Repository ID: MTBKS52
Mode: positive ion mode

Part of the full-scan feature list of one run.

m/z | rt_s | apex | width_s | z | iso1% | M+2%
186.959 | 339 | 4.9e1 | 17 | - | - | -
128.952 | 340 | 5.9e1 | 5 | - | - | -
114.971 | 340 | 1.7e1 | 4 | - | - | -
158.003 | 340 | 1.1e1 | 3 | - | - | -
171.993 | 341 | 1.7e1 | 5 | - | - | -
169.980 | 341 | 1.7e1 | 4 | - | - | -
567.175 | 341 | 2.4e1 | 4 | - | - | -
115.965 | 341 | 2.1e1 | 6 | - | - | -
112.017 | 342 | 2.8e1 | 11 | - | - | -
143.953 | 342 | 1.3e1 | 3 | - | - | -
111.987 | 344 | 2.6e1 | 8 | - | - | -
692.200 | 344 | 2.1e1 | 4 | - | - | -
771.208 | 345 | 5.2e1 | 5 | 1 | 43 | -
141.961 | 346 | 5.1e1 | 11 | - | - | -
186.954 | 346 | 5.0e1 | 6 | - | - | -
115.961 | 346 | 1.6e1 | 9 | - | - | -
169.974 | 347 | 1.6e1 | 6 | - | - | -
159.963 | 348 | 2.3e1 | 5 | - | - | -
111.983 | 348 | 2.2e1 | 5 | - | - | -
158.003 | 348 | 2.0e1 | 3 | - | - | -
110.020 | 349 | 1.9e1 | 6 | - | - | -
139.983 | 349 | 1.2e1 | 4 | - | - | -
145.931 | 351 | 1.5e1 | 11 | - | - | -
121.030 | 354 | 1.5e1 | 3 | - | - | -
159.966 | 355 | 1.4e1 | 5 | - | - | -
139.033 | 355 | 2.1e1 | 4 | - | - | -
112.957 | 355 | 1.8e1 | 6 | - | - | -
100.510 | 355 | 1.6e1 | 16 | - | - | -
111.520 | 357 | 1.1e1 | 8 | - | - | -
1461.203 | 357 | 2.4e1 | 4 | - | - | -
149.956 | 357 | 1.2e1 | 4 | - | - | -
139.983 | 358 | 1.4e1 | 5 | - | - | -
143.955 | 358 | 1.1e1 | 6 | - | - | -
111.987 | 359 | 3.1e1 | 5 | - | - | -
1137.045 | 359 | 1.6e1 | 4 | - | - | -
745.205 | 360 | 2.1e1 | 3 | - | - | -
110.016 | 360 | 1.9e1 | 18 | - | - | -
741.199 | 361 | 1.8e1 | 4 | - | - | -
156.969 | 361 | 1.9e1 | 5 | - | - | -
115.967 | 362 | 2.2e1 | 6 | - | - | -
169.971 | 362 | 1.6e1 | 6 | - | - | -
111.981 | 363 | 2.3e1 | 6 | - | - | -
700.179 | 363 | 1.7e1 | 3 | - | - | -
171.996 | 363 | 1.2e1 | 5 | - | - | -
115.963 | 365 | 1.8e1 | 6 | - | - | -
154.994 | 365 | 1.7e1 | 12 | - | - | -
128.952 | 365 | 7.0e1 | 20 | - | - | -
659.200 | 365 | 3.0e1 | 5 | - | - | -
112.959 | 365 | 2.3e1 | 20 | - | - | -
114.973 | 366 | 1.4e1 | 7 | - | - | -
112.015 | 367 | 3.1e1 | 24 | - | - | -
671.189 | 367 | 1.5e1 | 3 | - | - | -
156.966 | 367 | 1.3e1 | 5 | - | - | -
689.207 | 368 | 7.1e1 | 6 | 1 | 30 | -
100.510 | 368 | 1.4e1 | 4 | - | - | -
111.987 | 369 | 3.0e1 | 9 | - | - | -
143.958 | 369 | 2.0e1 | 4 | - | - | -
111.520 | 370 | 1.1e1 | 7 | - | - | -
139.993 | 372 | 1.3e1 | 5 | - | - | -
159.964 | 372 | 1.1e1 | 4 | - | - | -
110.014 | 373 | 2.3e1 | 9 | - | - | -
661.307 | 373 | 1.1e1 | 3 | - | - | -
823.325 | 374 | 2.8e1 | 4 | - | - | -
145.930 | 374 | 2.0e1 | 9 | - | - | -
287.055 | 377 | 4.1e1 | 5 | - | - | -
115.968 | 377 | 2.1e1 | 5 | - | - | -
114.974 | 378 | 1.7e1 | 4 | - | - | -
141.959 | 379 | 5.4e1 | 52 | - | - | -
209.146 | 380 | 1.5e1 | 3 | - | - | -
481.313 | 381 | 2.5e1 | 3 | - | - | -
257.228 | 381 | 1.6e1 | 3 | - | - | -
149.952 | 381 | 1.1e1 | 3 | - | - | -
111.983 | 382 | 2.9e1 | 9 | - | - | -
457.113 | 383 | 1.9e1 | 5 | - | - | -
442.268 | 383 | 1.9e1 | 3 | - | - | -
171.988 | 383 | 1.3e1 | 3 | - | - | -
157.997 | 385 | 1.1e1 | 4 | - | - | -
113.964 | 385 | 7.1e1 | 58 | - | - | -
154.987 | 385 | 2.0e1 | 10 | - | - | -
159.970 | 385 | 1.6e1 | 7 | - | - | -
547.294 | 386 | 1.6e1 | 4 | - | - | -
158.003 | 387 | 1.5e1 | 11 | - | - | -
145.927 | 388 | 1.4e1 | 8 | - | - | -
111.982 | 388 | 3.0e1 | 10 | - | - | -
110.018 | 388 | 2.3e1 | 15 | - | - | -
111.520 | 388 | 1.1e1 | 8 | - | - | -
112.957 | 389 | 2.2e1 | 7 | - | - | -
115.964 | 389 | 2.6e1 | 24 | - | - | -
419.087 | 389 | 2.0e1 | 3 | - | - | -
139.986 | 390 | 1.8e1 | 3 | - | - | -
184.985 | 391 | 1.3e1 | 6 | - | - | -
149.953 | 391 | 1.1e1 | 8 | - | - | -
171.991 | 393 | 3.1e1 | 13 | - | - | -
169.974 | 393 | 1.8e1 | 3 | - | - | -
169.977 | 395 | 1.9e1 | 2 | - | - | -
126.962 | 397 | 1.1e1 | 6 | - | - | -
100.509 | 398 | 2.0e1 | 21 | - | - | -
315.233 | 398 | 1.3e1 | 3 | - | - | -
549.303 | 398 | 3.0e1 | 5 | - | - | -
114.972 | 399 | 1.9e1 | 11 | - | - | -
145.926 | 399 | 1.4e1 | 3 | - | - | -
110.014 | 400 | 1.6e1 | 8 | - | - | -
114.969 | 402 | 1.6e1 | 5 | - | - | -
158.005 | 402 | 1.5e1 | 3 | - | - | -
115.964 | 404 | 2.3e1 | 24 | - | - | -
145.929 | 406 | 1.9e1 | 8 | - | - | -
112.960 | 408 | 2.0e1 | 26 | - | - | -
143.956 | 410 | 1.5e1 | 3 | - | - | -
100.506 | 410 | 1.4e1 | 6 | - | - | -
158.002 | 410 | 1.1e1 | 2 | - | - | -
171.994 | 411 | 2.0e1 | 3 | - | - | -
159.960 | 411 | 1.6e1 | 5 | - | - | -
139.984 | 412 | 2.1e1 | 6 | - | - | -
182.983 | 412 | 1.9e1 | 4 | - | - | -
145.935 | 412 | 1.8e1 | 8 | - | - | -
111.981 | 415 | 2.6e1 | 5 | - | - | -
141.960 | 416 | 5.4e1 | 21 | - | - | -
112.954 | 416 | 1.2e1 | 4 | - | - | -
100.509 | 417 | 2.4e1 | 5 | - | - | -
169.974 | 417 | 1.9e1 | 5 | - | - | -
143.960 | 417 | 1.7e1 | 6 | - | - | -
114.970 | 417 | 1.6e1 | 5 | - | - | -
186.956 | 418 | 5.8e1 | 35 | - | - | -
154.995 | 418 | 1.8e1 | 3 | - | - | -
111.516 | 418 | 1.1e1 | 7 | - | - | -
236.946 | 418 | 1.1e1 | 3 | - | - | -
599.313 | 419 | 2.2e1 | 2 | - | - | -
111.983 | 419 | 2.6e1 | 19 | - | - | -
139.985 | 419 | 1.5e1 | 3 | - | - | -
145.932 | 421 | 2.1e1 | 3 | - | - | -
241.883 | 422 | 2.2e1 | 5 | - | - | -
497.142 | 422 | 3.6e1 | 5 | 1 | 25 | -
111.519 | 422 | 1.3e1 | 18 | - | - | -
139.987 | 424 | 1.7e1 | 4 | - | - | -
171.996 | 426 | 1.4e1 | 6 | - | - | -
111.987 | 427 | 2.4e1 | 5 | - | - | -
177.123 | 429 | 2.2e1 | 7 | - | - | -
387.152 | 429 | 2.3e1 | 5 | - | - | -
135.112 | 429 | 1.1e1 | 5 | - | - | -
149.132 | 430 | 3.9e1 | 6 | 1 | 18 | -
679.432 | 430 | 2.0e1 | 4 | - | - | -
169.978 | 430 | 1.6e1 | 5 | - | - | -
266.061 | 431 | 5.4e1 | 4 | - | - | -
360.276 | 431 | 5.1e1 | 4 | - | - | -
163.041 | 431 | 1.1e1 | 2 | - | - | -
383.149 | 431 | 6.8e1 | 6 | - | - | -
133.100 | 431 | 1.3e1 | 5 | - | - | -
497.155 | 434 | 3.1e1 | 2 | - | - | -
145.929 | 434 | 1.9e1 | 5 | - | - | -
171.998 | 434 | 1.2e1 | 5 | - | - | -
115.969 | 435 | 2.3e1 | 4 | - | - | -
186.959 | 436 | 5.7e1 | 5 | - | - | -
169.975 | 436 | 2.3e1 | 4 | - | - | -
157.997 | 436 | 1.3e1 | 3 | - | - | -
112.958 | 436 | 2.1e1 | 18 | - | - | -
110.018 | 437 | 2.7e1 | 25 | - | - | -
199.985 | 438 | 1.1e1 | 6 | - | - | -
139.985 | 439 | 2.6e1 | 11 | - | - | -
115.962 | 439 | 2.0e1 | 4 | - | - | -
184.977 | 440 | 1.9e1 | 4 | - | - | -
115.967 | 440 | 2.0e1 | 7 | - | - | -
258.893 | 441 | 1.5e1 | 3 | - | - | -
159.967 | 442 | 1.7e1 | 15 | - | - | -
158.006 | 442 | 1.5e1 | 8 | - | - | -
171.995 | 444 | 2.1e1 | 5 | - | - | -
112.517 | 444 | 1.2e1 | 5 | - | - | -
117.929 | 444 | 1.1e1 | 2 | - | - | -
401.174 | 444 | 1.1e1 | 4 | - | - | -
169.980 | 444 | 2.9e1 | 11 | - | - | -
186.958 | 445 | 6.1e1 | 10 | - | - | -
241.884 | 445 | 2.6e1 | 8 | - | - | -
396.223 | 446 | 1.9e1 | 6 | - | - | -
258.884 | 448 | 1.6e1 | 7 | - | - | -
303.885 | 448 | 1.4e1 | 4 | - | - | -
140.955 | 448 | 1.1e1 | 3 | - | - | -
171.991 | 449 | 2.3e1 | 7 | - | - | -
169.974 | 449 | 1.9e1 | 10 | - | - | -
285.060 | 451 | 1.5e1 | 4 | - | - | -
115.967 | 451 | 2.2e1 | 4 | - | - | -
283.064 | 451 | 1.9e1 | 6 | - | - | -
169.972 | 451 | 1.6e1 | 3 | - | - | -
158.002 | 452 | 1.7e1 | 4 | - | - | -
165.127 | 453 | 5.2e1 | 4 | - | - | -
112.960 | 453 | 2.0e1 | 10 | - | - | -
251.122 | 453 | 1.8e1 | 4 | - | - | -
241.883 | 453 | 1.4e1 | 6 | - | - | -
612.288 | 454 | 3.1e1 | 5 | - | - | -
111.524 | 454 | 1.2e1 | 4 | - | - | -
177.124 | 455 | 2.7e1 | 7 | - | - | -
385.166 | 455 | 5.9e1 | 6 | - | - | -
135.119 | 455 | 1.6e1 | 5 | - | - | -
149.132 | 456 | 6.9e1 | 5 | 1 | 15 | -
362.294 | 456 | 5.3e1 | 6 | - | - | -
717.410 | 456 | 3.8e1 | 6 | - | - | -
111.985 | 456 | 2.9e1 | 2 | - | - | -
267.067 | 456 | 2.9e1 | 3 | - | - | -
348.272 | 456 | 2.3e1 | 4 | - | - | -
133.103 | 456 | 2.0e1 | 4 | - | - | -
683.463 | 456 | 3.8e1 | 4 | - | - | -
213.152 | 456 | 3.6e1 | 5 | - | - | -
159.117 | 456 | 3.4e1 | 5 | - | - | -
110.015 | 456 | 2.3e1 | 4 | - | - | -
712.374 | 456 | 1.2e1 | 3 | - | - | -
366.153 | 457 | 7.1e1 | 5 | - | - | -
177.128 | 457 | 3.6e1 | 5 | - | - | -
387.168 | 457 | 4.6e1 | 6 | 1 | 31 | -
171.996 | 458 | 1.7e1 | 8 | - | - | -
111.519 | 458 | 1.2e1 | 6 | - | - | -
186.954 | 458 | 5.5e1 | 5 | - | - | -
117.948 | 459 | 1.3e1 | 6 | - | - | -
147.115 | 459 | 1.2e1 | 3 | - | - | -
143.957 | 460 | 1.2e1 | 5 | - | - | -
139.986 | 460 | 1.9e1 | 7 | - | - | -
169.979 | 460 | 1.7e1 | 7 | - | - | -
140.993 | 460 | 1.2e1 | 5 | - | - | -
271.084 | 461 | 4.3e1 | 4 | - | - | -
483.236 | 461 | 3.6e1 | 4 | - | - | -
119.086 | 461 | 1.6e1 | 5 | - | - | -
270.089 | 461 | 1.2e1 | 4 | - | - | -
197.153 | 462 | 7.0e1 | 6 | - | - | -
482.237 | 462 | 6.4e1 | 4 | - | - | -
237.146 | 462 | 3.6e1 | 5 | - | - | -
180.149 | 462 | 2.9e1 | 4 | - | - | -
273.081 | 462 | 1.9e1 | 4 | - | - | -
198.152 | 462 | 1.1e1 | 6 | - | - | -
269.085 | 463 | 7.3e1 | 4 | - | - | -
119.082 | 463 | 1.8e1 | 4 | - | - | -
112.962 | 463 | 1.4e1 | 6 | - | - | -
186.957 | 466 | 6.2e1 | 10 | - | - | -
154.994 | 466 | 2.6e1 | 4 | - | - | -
112.959 | 466 | 1.8e1 | 5 | - | - | -
111.517 | 466 | 1.4e1 | 11 | - | - | -
111.986 | 467 | 3.2e1 | 4 | - | - | -
115.963 | 468 | 2.4e1 | 4 | - | - | -
258.884 | 469 | 1.5e1 | 9 | - | - | -
114.972 | 470 | 1.6e1 | 9 | - | - | -
143.963 | 470 | 1.1e1 | 3 | - | - | -
241.885 | 471 | 1.8e1 | 10 | - | - | -
117.939 | 472 | 1.1e1 | 3 | - | - | -
110.018 | 473 | 3.3e1 | 41 | - | - | -
145.931 | 473 | 2.0e1 | 4 | - | - | -
154.992 | 474 | 2.3e1 | 12 | - | - | -
182.975 | 474 | 1.8e1 | 6 | - | - | -
505.284 | 474 | 1.4e1 | 5 | - | - | -
100.010 | 474 | 1.2e1 | 8 | - | - | -
171.992 | 475 | 1.5e1 | 6 | - | - | -
158.001 | 475 | 1.3e1 | 3 | - | - | -
680.272 | 475 | 1.2e1 | 4 | - | - | -
607.308 | 475 | 4.3e1 | 8 | - | - | -
114.969 | 476 | 1.6e1 | 5 | - | - | -
301.253 | 476 | 5.1e1 | 7 | 1 | 34 | -
111.520 | 476 | 1.5e1 | 9 | - | - | -
283.242 | 477 | 2.3e1 | 8 | - | - | -
117.936 | 477 | 1.2e1 | 4 | - | - | -
550.313 | 477 | 6.3e1 | 4 | - | - | -
141.957 | 478 | 5.5e1 | 6 | - | - | -
608.307 | 478 | 1.5e1 | 8 | - | - | -
638.238 | 478 | 6.8e1 | 6 | 1 | 51 | -
184.982 | 478 | 1.6e1 | 4 | - | - | -
550.306 | 479 | 4.4e1 | 4 | - | - | -
112.956 | 479 | 1.6e1 | 4 | - | - | -
145.927 | 480 | 2.1e1 | 4 | - | - | -
513.297 | 480 | 1.6e1 | 3 | - | - | -
637.243 | 480 | 1.1e1 | 4 | - | - | -
182.982 | 480 | 1.3e1 | 4 | - | - | -
112.016 | 482 | 4.9e1 | 58 | - | - | -
145.934 | 483 | 1.9e1 | 5 | - | - | -
154.987 | 485 | 2.6e1 | 15 | - | - | -
149.955 | 485 | 1.1e1 | 5 | - | - | -
303.882 | 485 | 1.1e1 | 5 | - | - | -
171.998 | 486 | 1.4e1 | 4 | - | - | -
143.959 | 487 | 1.6e1 | 8 | - | - | -
241.888 | 490 | 2.1e1 | 8 | - | - | -
186.957 | 490 | 6.6e1 | 22 | - | - | -
139.986 | 492 | 2.2e1 | 10 | - | - | -
117.955 | 492 | 1.3e1 | 6 | - | - | -
110.020 | 493 | 3.2e1 | 13 | - | - | -
145.929 | 493 | 2.1e1 | 6 | - | - | -
169.979 | 494 | 2.0e1 | 7 | - | - | -
171.996 | 495 | 2.3e1 | 5 | - | - | -
139.986 | 495 | 2.4e1 | 4 | - | - | -
112.514 | 497 | 1.2e1 | 9 | - | - | -
241.884 | 498 | 2.2e1 | 7 | - | - | -
184.982 | 499 | 1.4e1 | 6 | - | - | -
111.984 | 500 | 3.4e1 | 11 | - | - | -
114.973 | 500 | 1.5e1 | 7 | - | - | -
258.883 | 501 | 1.6e1 | 5 | - | - | -
115.964 | 504 | 2.6e1 | 10 | - | - | -
113.016 | 504 | 1.3e1 | 7 | - | - | -
171.993 | 507 | 1.9e1 | 2 | - | - | -
139.985 | 507 | 1.9e1 | 4 | - | - | -
100.509 | 508 | 2.8e1 | 36 | - | - | -
265.104 | 510 | 2.2e1 | 6 | - | - | -
158.004 | 511 | 1.1e1 | 3 | - | - | -
159.963 | 512 | 2.3e1 | 5 | - | - | -
141.958 | 512 | 5.1e1 | 3 | - | - | -
186.955 | 513 | 5.3e1 | 3 | - | - | -
139.989 | 513 | 2.2e1 | 7 | - | - | -
184.979 | 514 | 1.6e1 | 5 | - | - | -
145.930 | 514 | 1.6e1 | 4 | - | - | -
112.520 | 514 | 1.3e1 | 8 | - | - | -
128.950 | 514 | 7.0e1 | 27 | 1 | 9 | -
112.956 | 515 | 1.9e1 | 7 | - | - | -
114.967 | 515 | 1.1e1 | 4 | - | - | -
159.964 | 515 | 1.7e1 | 4 | - | - | -
186.958 | 516 | 5.4e1 | 3 | - | - | -
111.521 | 517 | 1.2e1 | 5 | - | - | -
241.881 | 519 | 1.5e1 | 6 | - | - | -
143.952 | 519 | 1.5e1 | 5 | - | - | -
303.883 | 519 | 1.4e1 | 4 | - | - | -
111.983 | 519 | 3.1e1 | 12 | - | - | -
114.971 | 520 | 1.5e1 | 4 | - | - | -
113.010 | 520 | 1.1e1 | 3 | - | - | -
265.105 | 520 | 2.0e1 | 6 | - | - | -
140.996 | 521 | 1.8e1 | 9 | - | - | -
158.005 | 522 | 1.3e1 | 5 | - | - | -
115.963 | 523 | 2.2e1 | 14 | - | - | -
113.020 | 523 | 1.2e1 | 5 | - | - | -
141.960 | 524 | 6.6e1 | 17 | - | - | -
159.962 | 526 | 1.6e1 | 5 | - | - | -
111.522 | 527 | 1.6e1 | 4 | - | - | -
117.935 | 527 | 1.6e1 | 6 | - | - | -
182.967 | 527 | 1.5e1 | 4 | - | - | -
172.974 | 527 | 1.5e1 | 6 | - | - | -
139.990 | 527 | 2.0e1 | 8 | - | - | -
241.886 | 528 | 1.9e1 | 3 | - | - | -
186.958 | 529 | 6.1e1 | 12 | - | - | -
143.963 | 529 | 2.0e1 | 5 | - | - | -
153.979 | 529 | 1.1e1 | 3 | - | - | -
113.014 | 529 | 1.2e1 | 11 | - | - | -
169.977 | 530 | 1.8e1 | 4 | - | - | -
275.202 | 531 | 1.1e1 | 5 | - | - | -
100.506 | 531 | 2.7e1 | 3 | - | - | -
182.983 | 531 | 2.3e1 | 4 | - | - | -
114.969 | 532 | 1.9e1 | 10 | - | - | -
156.968 | 532 | 1.3e1 | 3 | - | - | -
128.952 | 533 | 6.5e1 | 26 | - | - | -
111.983 | 533 | 2.2e1 | 4 | - | - | -
186.959 | 533 | 5.7e1 | 6 | - | - | -
139.987 | 533 | 2.5e1 | 7 | - | - | -
143.956 | 534 | 1.6e1 | 4 | - | - | -
140.998 | 534 | 1.2e1 | 5 | - | - | -
117.959 | 535 | 1.1e1 | 4 | - | - | -
112.516 | 536 | 1.5e1 | 17 | - | - | -
141.961 | 537 | 5.9e1 | 13 | - | - | -
111.981 | 538 | 2.3e1 | 4 | - | - | -
115.963 | 539 | 2.2e1 | 4 | - | - | -
156.973 | 540 | 1.5e1 | 3 | - | - | -
101.074 | 540 | 1.2e1 | 5 | - | - | -
186.959 | 542 | 5.0e1 | 3 | - | - | -
143.958 | 542 | 1.7e1 | 6 | - | - | -
139.990 | 542 | 2.4e1 | 6 | - | - | -
117.958 | 542 | 1.2e1 | 6 | - | - | -
486.097 | 543 | 3.4e1 | 6 | - | - | -
404.207 | 545 | 6.0e1 | 7 | - | - | -
169.974 | 545 | 2.2e1 | 4 | - | - | -
112.952 | 545 | 1.5e1 | 3 | - | - | -
141.958 | 545 | 6.4e1 | 8 | - | - | -
111.982 | 545 | 2.8e1 | 16 | - | - | -
323.048 | 545 | 1.1e1 | 7 | - | - | -
419.221 | 546 | 6.7e1 | 9 | - | - | -
267.121 | 546 | 4.7e1 | 12 | - | - | -
121.065 | 546 | 4.4e1 | 12 | - | - | -
433.240 | 546 | 3.7e1 | 4 | - | - | -
486.108 | 546 | 3.0e1 | 5 | - | - | -
158.001 | 546 | 1.2e1 | 3 | - | - | -
487.102 | 546 | 1.9e1 | 7 | - | - | -
303.886 | 547 | 1.1e1 | 7 | - | - | -
114.972 | 547 | 1.9e1 | 15 | - | - | -
169.979 | 548 | 2.1e1 | 4 | - | - | -
182.978 | 548 | 2.9e1 | 6 | - | - | -
111.519 | 548 | 2.6e1 | 17 | - | - | -
467.229 | 548 | 1.7e1 | 4 | - | - | -
147.067 | 548 | 1.4e1 | 3 | - | - | -
115.965 | 549 | 3.0e1 | 3 | - | - | -
154.992 | 549 | 2.3e1 | 2 | - | - | -
159.964 | 549 | 1.9e1 | 10 | - | - | -
171.987 | 549 | 1.6e1 | 6 | - | - | -
139.991 | 550 | 2.4e1 | 5 | - | - | -
112.958 | 550 | 1.4e1 | 4 | - | - | -
790.368 | 550 | 1.4e1 | 5 | - | - | -
156.969 | 550 | 1.3e1 | 6 | - | - | -
112.014 | 550 | 5.6e1 | 9 | - | - | -
143.961 | 550 | 2.3e1 | 12 | - | - | -
171.992 | 550 | 1.6e1 | 5 | - | - | -
419.229 | 551 | 5.4e1 | 5 | - | - | -
419.221 | 552 | 4.7e1 | 6 | - | - | -
112.954 | 552 | 2.4e1 | 8 | - | - | -
466.216 | 553 | 3.2e1 | 3 | - | - | -
425.139 | 553 | 1.6e1 | 3 | - | - | -
258.891 | 554 | 1.6e1 | 4 | - | - | -
128.952 | 555 | 6.4e1 | 19 | - | - | -
141.961 | 555 | 6.0e1 | 8 | - | - | -
186.954 | 555 | 5.9e1 | 4 | - | - | -
157.997 | 556 | 1.2e1 | 8 | - | - | -
112.517 | 556 | 1.2e1 | 7 | - | - | -
111.518 | 557 | 2.2e1 | 19 | - | - | -
171.992 | 557 | 2.1e1 | 3 | - | - | -
114.973 | 558 | 1.5e1 | 4 | - | - | -
258.887 | 559 | 1.5e1 | 4 | - | - | -
